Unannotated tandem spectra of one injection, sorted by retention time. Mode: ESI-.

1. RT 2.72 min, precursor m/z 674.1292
strong (>30%): 61.9869
medium (5-30%): 229.1056 241.8898 270.0070 491.9989 492.9956 494.0008

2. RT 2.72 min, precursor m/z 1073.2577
strong (>30%): 340.9828 521.0836
medium (5-30%): 85.0841 350.9411 400.3187 431.0319 440.7973 510.7275 560.6185

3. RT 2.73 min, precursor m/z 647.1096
strong (>30%): 340.9812 431.0315 521.0836
medium (5-30%): 492.9438 625.3355

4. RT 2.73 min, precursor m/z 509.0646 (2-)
strong (>30%): 89.0415 342.9627 358.9945 373.0643 418.9595 449.0411
medium (5-30%): 121.9035 152.4184 153.8128 268.9442 372.0654 377.0036 448.9857 463.1149

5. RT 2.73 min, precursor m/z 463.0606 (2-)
strong (>30%): 89.0414 373.0643
medium (5-30%): 90.0404 91.0384 281.0152 282.0157 283.0150 341.0021 357.0334 371.0663 372.0666 447.0842
weak (<5%): 284.9929 339.0037

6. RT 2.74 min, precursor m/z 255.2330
strong (>30%): 255.2330

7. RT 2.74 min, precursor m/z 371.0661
strong (>30%): 89.0414 223.0281
medium (5-30%): 149.0083 281.0158 339.0015 371.0659
weak (<5%): 256.7779

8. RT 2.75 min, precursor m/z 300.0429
strong (>30%): 283.9940
medium (5-30%): 149.0087 150.0098 151.0052 191.2181 209.9747 267.9613 267.9857

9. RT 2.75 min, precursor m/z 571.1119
strong (>30%): 234.1056 245.0867 287.1787 530.6484

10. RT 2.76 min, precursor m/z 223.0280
strong (>30%): 223.0280
medium (5-30%): 74.9893
weak (<5%): 93.0000 112.0354 149.0083 177.9708 206.9971

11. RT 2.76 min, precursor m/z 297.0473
strong (>30%): 149.0085 264.9847 297.0474
medium (5-30%): 281.0161 282.9952
weak (<5%): 66.0428 74.9893 89.0495 92.9995 155.0792 223.0284 278.2462

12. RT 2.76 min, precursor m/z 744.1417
strong (>30%): 89.0416 160.9643 427.1923 485.3598 491.0001 492.0018
medium (5-30%): 76.0970

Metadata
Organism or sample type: Homo sapiens
Instrument: Thermo Scientific Q Exactive Orbitrap
Preparation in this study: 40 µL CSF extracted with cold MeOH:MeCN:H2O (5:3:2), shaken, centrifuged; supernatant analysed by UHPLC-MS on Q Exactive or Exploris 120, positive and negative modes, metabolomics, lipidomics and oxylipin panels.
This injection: treatment: intracerebroventricular transplantation of allogeneic neural stem cells; method: lipidomics negative mode; clinical group: secondary progressive multiple sclerosis; time: run-in end (before transplantation); material: cerebrospinal fluid
Title: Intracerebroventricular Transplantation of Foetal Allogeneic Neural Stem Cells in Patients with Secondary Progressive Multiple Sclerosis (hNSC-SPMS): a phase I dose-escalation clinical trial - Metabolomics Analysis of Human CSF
